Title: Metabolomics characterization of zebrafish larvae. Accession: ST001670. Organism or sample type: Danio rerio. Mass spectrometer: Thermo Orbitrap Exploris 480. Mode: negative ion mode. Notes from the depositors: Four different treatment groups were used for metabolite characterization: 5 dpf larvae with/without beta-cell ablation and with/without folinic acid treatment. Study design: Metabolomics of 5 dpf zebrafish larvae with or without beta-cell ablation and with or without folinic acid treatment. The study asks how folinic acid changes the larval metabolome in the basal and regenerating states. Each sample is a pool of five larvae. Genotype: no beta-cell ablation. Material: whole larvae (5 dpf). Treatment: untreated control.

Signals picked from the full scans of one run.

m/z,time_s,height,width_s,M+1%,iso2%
126.965,909,3.6e5,8,-,-
147.959,909,1.3e5,64,-,-
126.965,916,4.7e5,8,-,-
147.959,916,1.3e5,20,-,-
93.021,917,6.4e4,5,-,-
126.965,919,4.0e5,6,-,-
93.021,921,5.6e4,3,9,-
202.069,926,7.0e4,24,-,-
120.032,928,1.8e5,7,-,-
126.965,931,4.8e5,19,-,-
120.032,931,2.6e5,5,-,-
147.959,931,1.5e5,11,-,-
120.032,936,2.0e5,7,-,-
202.069,941,5.3e4,16,-,-
126.965,946,4.5e5,9,-,-
120.032,946,2.7e5,26,-,-
80.002,946,6.2e4,22,-,-
202.090,955,8.6e4,108,-,-
93.021,956,9.8e4,57,-,-
80.002,956,6.8e4,2,-,-
202.069,967,6.7e4,20,-,-
126.965,970,5.1e5,9,-,-
120.032,970,1.9e5,3,-,-
80.002,971,5.2e4,17,-,-
126.965,977,4.1e5,9,-,-
120.032,996,2.4e5,30,-,-
126.965,999,4.4e5,5,-,-
147.959,1011,1.8e5,76,-,-
93.021,1011,8.2e4,34,-,-
80.002,1011,6.9e4,20,-,-
126.965,1016,5.2e5,15,-,-
120.032,1016,2.6e5,15,-,-
80.002,1016,5.3e4,7,-,-
